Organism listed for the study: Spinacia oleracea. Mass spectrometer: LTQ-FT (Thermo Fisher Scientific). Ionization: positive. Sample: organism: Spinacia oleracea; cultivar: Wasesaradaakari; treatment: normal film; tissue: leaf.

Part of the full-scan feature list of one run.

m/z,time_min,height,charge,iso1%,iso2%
430.134,12.81,8.8e3,-,-,-
425.259,12.84,1.4e4,-,-,-
753.067,12.84,9.1e3,-,-,-
1232.793,12.87,1.6e4,1,114,-
921.406,12.87,1.4e4,-,-,-
173.129,12.90,2.8e4,-,-,-
648.272,12.90,1.7e4,-,-,-
502.572,12.93,3.0e4,-,-,-
173.128,12.93,2.7e4,-,-,-
425.253,12.93,2.7e4,-,-,-
460.688,12.93,2.3e4,-,-,-
132.102,12.93,2.0e4,-,-,-
368.555,12.93,1.6e4,-,-,-
380.301,12.93,1.4e4,-,-,-
394.887,12.93,1.1e4,-,-,-
338.254,12.93,1.1e4,-,-,-
132.102,12.93,1.0e4,-,-,-
368.564,12.93,1.0e4,-,-,-
325.195,12.93,9.0e3,-,-,-
223.518,12.93,8.9e3,-,-,-
327.691,12.93,8.6e3,-,-,-
691.039,12.95,2.8e4,-,-,-
552.820,12.95,2.3e4,-,-,-
614.258,12.95,2.2e4,-,-,-
789.756,12.95,2.0e4,-,-,-
269.101,12.95,1.9e4,-,-,-
425.261,12.95,1.6e4,-,-,-
502.560,12.95,1.6e4,-,-,-
394.885,12.95,1.5e4,-,-,-
425.248,12.95,1.4e4,-,-,-
460.695,12.95,1.3e4,-,-,-
368.559,12.95,1.2e4,-,-,-
327.687,12.95,1.0e4,-,-,-
1097.707,12.95,1.0e4,-,-,-
394.880,12.95,8.8e3,-,-,-
552.845,12.98,3.2e4,-,-,-
502.589,12.98,2.6e4,-,-,-
394.892,12.98,2.4e4,-,-,-
425.266,12.98,2.3e4,-,-,-
460.704,12.98,2.2e4,-,-,-
921.390,12.98,2.1e4,-,-,-
1105.658,12.98,2.1e4,-,-,-
1382.062,12.98,2.1e4,-,-,-
368.566,12.98,1.5e4,-,-,-
325.205,12.98,1.0e4,-,-,-
345.531,12.98,9.4e3,-,-,-
394.897,13.01,9.7e3,-,-,-
362.086,13.03,3.0e4,-,-,-
1139.655,13.03,1.8e4,1,67,-
552.851,13.03,1.2e4,-,-,-
425.270,13.03,9.3e3,-,-,-
460.710,13.03,9.3e3,-,-,-
610.212,13.06,1.2e4,-,-,-
612.209,13.06,9.7e3,-,-,-
236.184,13.09,9.5e3,-,-,-
540.613,13.15,3.1e4,-,-,-
552.858,13.15,8.5e3,-,-,-
378.081,13.24,1.5e4,-,-,-
394.878,13.27,9.5e3,-,-,-
614.248,13.30,1.5e4,-,-,-
691.026,13.30,1.5e4,-,-,-
552.820,13.30,1.3e4,-,-,-
921.356,13.30,9.9e3,-,-,-
460.687,13.30,8.7e3,-,-,-
614.237,13.32,1.1e4,-,-,-
464.082,13.32,1.0e4,-,-,-
298.150,13.32,8.7e3,-,-,-
410.160,13.35,2.3e4,-,-,-
416.119,13.41,2.9e4,1,20,-
541.282,13.44,9.5e3,-,-,-
344.134,13.48,1.3e4,-,-,-
445.182,13.51,1.3e4,-,-,-
614.242,13.53,9.8e3,-,-,-
418.135,13.56,2.2e4,-,-,-
242.400,13.56,1.7e4,3,31,-
363.598,13.56,1.2e4,-,-,-
715.184,13.56,1.0e4,-,-,-
614.284,13.56,9.3e3,-,-,-
364.093,13.56,9.3e3,-,-,-
552.834,13.61,1.7e4,-,-,-
789.755,13.61,1.6e4,-,-,-
650.445,13.61,1.3e4,-,-,-
502.585,13.61,1.3e4,-,-,-
460.703,13.61,1.2e4,-,-,-
394.888,13.61,1.2e4,-,-,-
921.381,13.61,1.1e4,-,-,-
734.132,13.61,9.0e3,-,-,-
552.848,13.64,1.3e4,-,-,-
502.591,13.64,9.7e3,-,-,-
460.708,13.64,9.7e3,-,-,-
394.894,13.64,9.4e3,-,-,-
464.224,13.64,9.1e3,-,-,-
487.868,13.66,1.1e4,-,-,-
627.544,13.66,1.1e4,-,-,-
627.402,13.69,2.5e4,-,-,-
731.968,13.69,2.0e4,-,-,-
691.037,13.69,1.8e4,-,-,-
548.726,13.69,1.7e4,-,-,-
614.256,13.69,1.7e4,-,-,-
1105.634,13.69,1.1e4,-,-,-
